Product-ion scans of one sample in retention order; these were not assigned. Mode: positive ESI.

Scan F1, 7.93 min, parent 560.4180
560.4215 100
550.4017 18
549.4135 20
539.4133 14
516.0064 15
495.2044 16
450.1566 16
445.3654 12
395.2708 12
380.3252 13
348.2568 14
301.2139 16
301.1612 13
272.1678 20
254.1502 16
217.1212 18
216.9250 13
133.0885 16

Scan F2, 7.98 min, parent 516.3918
516.3900 76
496.3730 37
483.3718 86
481.3453 46
479.5551 33
314.2757 73
313.2686 48
301.3752 33
245.1374 100
232.1232 35
208.2132 35
189.1043 34
171.1022 40
139.1086 35
129.0558 36
125.0950 36
107.0839 37
102.0631 35

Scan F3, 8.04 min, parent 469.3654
469.3698 76
463.4636 66
462.3576 68
460.8397 62
453.3604 62
450.3913 57
449.3727 58
435.3333 69
407.3370 62
332.2159 56
303.1656 100
211.1378 57
205.1923 67
151.1129 67
149.1355 73
137.1340 54
133.0898 73
95.0892 94

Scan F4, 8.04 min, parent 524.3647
524.3628 100
522.3506 69
521.3401 31
507.4304 23
506.3929 22
479.3917 22
441.3521 24
364.1451 21
321.8699 23
315.2852 24
283.1808 37
264.8681 24
223.9524 25
221.1381 22
183.2108 25
133.0865 33
132.1111 24
79.0571 22

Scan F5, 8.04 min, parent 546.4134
511.3690 90
510.3236 66
469.3700 91
451.3610 66
418.3068 72
410.3396 73
309.2810 70
289.0999 66
233.1450 71
215.1107 100
197.1318 67
184.8909 92
177.1669 89
177.0082 73
171.1126 72
129.0513 71
111.1182 72
95.0815 66

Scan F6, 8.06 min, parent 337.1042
337.1070 100
335.2193 13
333.1987 5
330.3165 19
320.8188 15
242.8510 21
196.8669 9
164.8241 9
154.9690 21

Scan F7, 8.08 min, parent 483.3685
483.3684 100
481.3695 38
480.3891 22
466.1855 16
436.2425 16
435.3699 21
240.2373 15
227.1281 24
205.1042 15
199.1243 16
189.1129 24
177.1062 16
171.1026 23
135.0844 15
125.0978 30
107.0881 15
97.1035 19
95.0873 14

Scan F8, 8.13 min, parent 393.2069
375.3757 23
373.3150 24
368.2079 17
349.1816 27
344.3544 20
330.8479 25
264.0794 25
225.0128 25
181.0485 22
174.1110 19
172.1157 100
149.0236 21
132.9878 21
130.1558 28
118.0524 18
116.0559 30
93.0571 25
90.9729 18

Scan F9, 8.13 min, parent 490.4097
457.4085 19
457.3711 19
456.3805 41
455.3683 100
453.2709 21
367.3044 26
332.2777 25
321.8593 29
314.2761 35
313.2735 39
296.8682 21
257.2402 20
239.2339 25
170.9411 29
144.1142 24
127.0695 20
125.0951 22
111.1203 26

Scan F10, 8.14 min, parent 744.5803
744.5778 100
739.0566 47
727.5501 51
721.1647 33
450.8786 36
421.7497 34
391.1795 38
382.3015 33
369.2004 33
295.1444 36
267.1833 37
231.2126 53
221.1352 32
205.1412 36
185.8898 38
133.8972 35
133.0854 45
89.0698 36

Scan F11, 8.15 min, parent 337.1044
337.1024 100
335.1846 21
319.2504 7
318.1822 21
281.9286 17
278.8131 12
228.8999 22
219.9720 19
205.2009 23
197.0649 17
161.1341 26
146.9921 15
135.0659 17
115.9644 36

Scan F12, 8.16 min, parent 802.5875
798.5296 87
791.5176 82
743.4403 77
719.0573 100
680.6236 80
555.7973 100
531.3323 79
468.3467 85
428.8047 75
313.2477 95
310.1732 92
299.2946 87
294.1956 90
267.1637 93
242.8354 75
188.9213 84
133.0863 79
117.1018 98

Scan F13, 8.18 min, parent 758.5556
758.5659 100
756.3088 36
716.4209 39
691.6260 42
681.4276 36
624.8551 44
587.3130 43
547.8958 36
267.1539 37
205.1154 34
195.1274 37
177.1087 39
168.1121 36
149.1376 49
133.0909 38
125.1341 37
121.0824 33
96.0843 47

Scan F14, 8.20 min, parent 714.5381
714.5342 100
697.9872 32
679.4726 30
636.1158 42
617.4736 41
588.2479 42
477.7765 31
436.3086 30
434.3301 32
430.2466 35
401.1938 28
255.1940 32
240.1355 40
203.1075 28
178.1208 28
177.1129 27
169.1886 27
143.1111 40

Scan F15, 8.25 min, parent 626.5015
609.5257 46
609.4790 39
573.4010 39
533.4235 39
504.3503 41
501.1678 54
460.2849 38
330.9706 49
291.2806 44
248.8728 38
211.1175 45
195.1023 43
189.8130 42
177.1086 40
148.9822 43
138.9750 39
133.0864 100
89.0604 50

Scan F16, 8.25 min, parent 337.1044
337.1051 100
319.3035 30
313.7016 5
286.1767 38
254.1534 50
151.0982 35
119.8561 32
89.0566 37
81.0258 5

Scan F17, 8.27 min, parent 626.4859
626.4853 100
624.1052 27
609.5850 22
609.4933 33
609.4230 19
593.4281 22
578.8743 20
562.5995 19
371.1547 23
338.2214 28
329.3129 19
319.1865 21
301.2788 23
285.8105 23
204.1373 24
141.1607 20
125.0585 22
119.0849 19

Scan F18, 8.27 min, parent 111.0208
109.5168 37
108.5162 76
106.0149 46
100.5135 46
100.0151 48
99.5103 100

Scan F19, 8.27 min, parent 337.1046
337.1049 100
319.2930 17
308.9316 27
297.0770 24
283.1818 23
278.7998 42
226.9552 12
224.1339 28
200.9601 23
140.0669 31
137.1276 35
115.0756 33
114.0904 15

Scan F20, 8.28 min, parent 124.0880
124.0858 100
97.1355 18

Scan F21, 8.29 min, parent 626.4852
626.4876 100
624.4443 18
624.3410 17
617.6160 22
615.0645 19
611.4484 26
609.5502 16
607.3698 23
562.7123 21
537.4484 18
411.2903 17
397.3327 17
383.2306 17
321.3207 29
295.1612 19
278.2224 16
177.1086 17
133.0840 39

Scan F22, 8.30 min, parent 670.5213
667.9609 91
659.4518 75
635.4239 82
600.4069 72
581.4356 72
475.3201 71
434.3673 79
414.2507 70
379.2638 80
307.1834 81
283.2685 81
278.1793 87
244.1629 100
197.1541 77
159.0789 79
145.1227 71
107.9661 76
85.0653 82

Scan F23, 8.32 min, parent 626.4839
626.4858 100
624.4772 52
611.5001 47
596.4387 43
582.6681 49
559.3973 45
558.7722 45
536.3751 40
425.3494 45
359.7691 38
291.1516 38
225.1050 40
213.1239 38
184.8908 44
177.1245 38
146.1136 37
137.1321 53
89.0626 50

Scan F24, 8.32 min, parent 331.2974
329.2073 34
312.3018 33
281.1913 46
278.1892 44
274.2016 53
253.2889 38
241.2734 35
228.8757 45
197.0899 35
162.9204 42
150.0639 34
149.0584 100
123.0723 41
114.0903 43
111.0469 38
105.0346 44
99.0570 53
95.0155 46

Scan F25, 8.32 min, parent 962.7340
962.7438 58
912.3547 59
831.2478 59
790.7174 62
670.3880 57
630.0085 56
504.6896 62
437.1932 57
364.9951 63
355.1387 91
308.2888 63
295.0792 100
209.0746 73
182.8987 60
179.0691 70
117.0952 85
115.1087 70
106.9502 60

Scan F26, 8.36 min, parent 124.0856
124.0876 100
80.7702 3

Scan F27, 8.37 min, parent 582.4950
580.6599 60
579.4194 55
565.3992 50
542.3961 54
535.2943 53
523.8259 60
425.7723 53
425.3622 51
383.3645 100
315.2930 72
285.2798 66
284.2634 49
281.2016 60
262.1158 49
221.2180 57
177.1115 73
133.0841 62
89.0586 48

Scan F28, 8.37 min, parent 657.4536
637.2900 51
586.3998 68
540.8370 54
508.3903 59
467.3717 50
399.2096 60
384.2110 62
365.1436 53
313.3217 52
311.1439 62
296.3341 50
295.2332 52
293.2214 64
227.1230 100
211.0859 52
204.1544 54
203.0991 68
193.1194 54

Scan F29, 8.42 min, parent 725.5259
725.5217 100
717.0178 57
695.5062 52
574.6879 52
471.3506 49
471.2729 55
428.8792 58
339.8835 55
339.2864 48
299.2605 49
294.2164 50
293.2114 68
197.1237 64
185.1345 49
179.1253 55
133.0888 58
117.0960 60
109.0991 50

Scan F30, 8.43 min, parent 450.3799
450.3784 100
435.0558 26
434.3719 29
433.2539 26
429.0107 30
406.3567 26
405.4818 29
405.3538 63
343.0682 38
342.3249 28
339.3997 29
299.2963 33
224.1191 27
211.2477 31
177.1617 27
155.0779 28
133.0864 27
86.1118 48

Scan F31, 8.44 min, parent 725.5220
725.5182 100
723.5156 47
723.4781 41
717.5179 56
526.3314 53
409.2574 43
389.2593 55
386.1670 47
371.2697 41
338.1192 45
337.2899 47
332.2089 49
297.2759 45
275.2036 40
265.2469 43
225.1679 60
135.0983 50
117.0889 42

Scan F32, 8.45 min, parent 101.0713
101.0724 100
101.0015 26
100.5126 11

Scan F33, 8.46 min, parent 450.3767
450.3732 100
434.2968 49
433.3527 70
431.3522 40
413.3813 41
410.1864 56
407.3525 42
379.3257 41
283.2518 38
283.1715 41
252.1323 44
251.0552 50
196.1227 47
185.1234 46
177.1086 36
161.1441 51
127.0761 41
108.0756 50

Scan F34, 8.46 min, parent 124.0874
124.0898 100
103.0092 65

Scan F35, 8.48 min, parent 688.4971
688.5067 26
686.5013 28
686.4525 24
653.4688 36
633.4712 23
484.3995 26
483.3722 82
448.2944 23
420.9618 23
415.2324 68
399.2172 35
397.2201 54
374.2708 25
227.1279 100
191.1436 23
189.1152 44
171.1386 27
171.1033 26

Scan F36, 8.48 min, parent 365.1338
365.1337 100
363.2919 28
363.1745 13
349.2221 22
349.0735 6
347.3042 28
345.2216 21
319.2822 18
300.2719 16
242.8632 23
212.1210 22
197.1290 18
163.0753 29
151.1007 37
145.0965 29
107.9661 22
89.0575 28

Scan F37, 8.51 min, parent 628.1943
625.4165 52
621.4061 75
610.5568 70
594.7553 53
594.4305 53
446.1154 53
372.1068 67
371.0956 100
359.0360 54
344.7748 57
309.1761 53
300.0612 53
296.3338 61
268.9905 55
235.1709 64
231.1913 56
187.0759 54
138.9070 56

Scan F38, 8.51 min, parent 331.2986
329.2946 30
329.2441 36
315.1750 50
313.7896 17
285.3165 43
278.2953 43
263.1077 23
252.0440 15
249.1520 40
228.0224 35
167.1777 39
162.9052 30
149.0583 100
147.0788 34
126.0831 53
117.0737 35
111.1202 60
95.0155 61

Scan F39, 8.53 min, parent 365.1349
365.1354 100
349.2294 34
347.3077 44
333.2129 35
319.2856 31
247.1258 33
204.9075 34
190.8990 19
186.1444 47
184.8854 17
158.9611 19

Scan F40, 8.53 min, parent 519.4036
517.3483 52
517.2444 52
449.3235 84
398.2444 41
385.2334 43
311.2943 44
289.2383 43
272.1973 52
249.1707 49
241.1931 55
214.1599 52
173.1520 100
159.1341 38
147.0690 46
134.1202 45
124.1176 40
115.1105 52
82.9481 66

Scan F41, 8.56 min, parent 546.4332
512.4995 42
511.4594 35
511.4064 70
435.7648 41
405.2774 43
404.4894 41
347.8120 41
342.2989 37
341.3080 94
247.9110 39
246.1302 34
244.9371 34
228.8879 36
228.1246 39
227.2068 39
227.1231 100
189.1098 66
125.0918 46

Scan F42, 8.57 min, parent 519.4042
470.2503 31
422.3582 31
383.7604 34
366.2955 45
351.2723 35
347.2785 40
330.2552 32
298.7343 32
289.2353 51
261.0387 33
244.1601 30
209.1121 30
175.1314 32
173.1550 78
117.0904 56
115.1110 52
84.0873 41
81.0312 100

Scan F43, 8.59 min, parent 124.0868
124.0871 100
97.8617 7

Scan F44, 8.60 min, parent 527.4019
525.4238 48
521.8574 100
519.8896 53
519.3963 41
518.8735 41
512.4094 43
495.4081 45
413.2521 39
384.2339 87
342.3393 39
325.7654 41
317.6996 43
245.1487 45
221.1410 68
209.1169 41
177.1113 50
146.0968 43
124.0822 41

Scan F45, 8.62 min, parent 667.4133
665.4976 16
633.5064 15
631.4467 13
622.4257 16
621.4139 20
601.4792 21
600.4379 34
599.4263 100
599.0051 13
598.5284 14
458.8405 18
372.2316 14
297.2380 14
217.1917 13
177.1167 14
175.1301 15
95.0873 20
80.9489 18

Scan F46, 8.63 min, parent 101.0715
101.0722 100
92.5017 61

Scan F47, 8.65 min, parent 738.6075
738.6071 25
721.5880 31
647.7045 28
601.4722 31
601.4247 29
600.4361 71
599.4768 22
599.4266 64
495.7221 23
488.8108 24
456.3185 24
435.3663 27
397.3683 26
310.7545 25
156.1391 27
145.1223 100
143.1063 22
114.1349 29

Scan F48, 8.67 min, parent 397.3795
397.3814 68
395.3649 100
395.3061 45
380.3211 35
352.1963 29
324.2419 35
317.3065 32
284.8094 35
278.0133 29
244.2156 35
241.0849 36
240.8843 35
189.1752 41
187.1492 29
184.8851 30
135.1182 41
105.0671 32
95.0863 39

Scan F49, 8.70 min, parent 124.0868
124.1087 26
124.0854 100
124.0423 25
123.9670 35

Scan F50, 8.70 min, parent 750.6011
747.5686 28
705.2056 21
547.8256 17
493.2906 17
414.2639 27
413.2700 100
391.2513 18
381.2367 23
365.1379 21
331.2236 18
325.2057 22
318.9944 16
269.2535 27
268.1911 21
255.2414 16
236.1259 18
163.0735 21
87.0829 20

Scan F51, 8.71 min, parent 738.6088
738.6117 42
735.6503 12
721.5740 21
671.8408 12
533.0107 12
523.1027 11
433.3626 19
413.2829 11
363.0307 11
289.2382 41
237.1567 14
178.9176 11
173.1156 14
161.1215 12
146.1242 30
145.1226 100
137.1345 13
137.1136 12

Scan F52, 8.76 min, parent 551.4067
549.4644 33
549.3857 37
548.4635 31
528.0014 27
452.8305 27
371.2464 33
332.2050 27
298.7410 29
272.1938 31
243.1731 27
231.1969 31
214.1533 29
174.1581 40
173.1535 100
141.1606 28
117.0932 60
115.1122 94
99.0808 27

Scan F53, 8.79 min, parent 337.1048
337.1077 100
322.0874 15
319.3036 43
285.2259 25
212.1529 6
209.0862 20
200.8868 21
184.8909 24
182.8557 3
170.1492 28
133.9845 24
123.1142 17
97.1022 29

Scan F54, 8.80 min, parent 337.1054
337.1050 100
334.0700 11
320.8649 8
300.0412 13
293.2824 9
281.1214 18
256.1794 11
228.1005 22
222.8708 22
200.8868 16
114.0903 7
109.1073 5

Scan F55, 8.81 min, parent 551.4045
540.4160 57
537.0171 67
535.4503 69
504.8908 56
485.8357 67
348.2755 55
345.2475 56
330.7356 60
308.2540 60
270.7072 65
231.1941 81
217.8249 56
207.0960 55
175.1327 56
173.1554 100
157.1219 58
151.0347 59
115.1161 55

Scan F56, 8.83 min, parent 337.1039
337.1070 100
335.2483 20
335.1792 21
320.2883 13
296.3339 19
278.1529 17
256.8672 10
223.2093 22
200.9714 15
196.9254 29
140.0693 25
137.1322 12

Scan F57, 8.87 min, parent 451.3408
451.3365 100
449.3258 21
435.3687 32
409.3330 23
393.3442 18
316.8852 22
296.8642 21
286.7922 19
277.2184 22
273.0308 18
267.9730 22
257.2493 22
179.1049 21
177.1191 23
141.1227 19
133.0839 21
123.1207 31
111.0447 22

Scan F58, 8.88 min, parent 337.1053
319.3139 64
319.2784 54
302.8815 38
300.8024 48
294.6796 61
267.1048 100
242.8351 58
200.8725 20
184.8880 58
163.9037 90
136.0818 49
89.0603 65

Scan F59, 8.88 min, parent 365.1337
365.1349 100
354.6816 20
349.1995 31
348.3011 28
332.9007 25
321.1174 21
320.8681 25
296.8642 36
254.8636 29
252.8787 29
244.0975 30
226.9668 26
213.2137 23
184.8872 38
179.0823 21
159.9651 24
158.9685 44
99.0491 35

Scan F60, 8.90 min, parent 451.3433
451.3409 100
449.4612 23
449.3498 23
435.3706 27
433.3570 23
405.3494 29
284.8064 26
282.2825 32
239.1569 29
218.9588 34
196.1311 26
195.1301 26
179.1064 28
177.0849 28
164.9286 23
133.0999 23
133.0840 27
111.0469 24

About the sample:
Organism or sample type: Homo sapiens
Acquired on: maXis
Clinical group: healthy
Time: week 9
Material: skin swab, Foot
Treatment: personal products resumed
Method: C18 positive ESI, maXis Q-TOF
Dataset: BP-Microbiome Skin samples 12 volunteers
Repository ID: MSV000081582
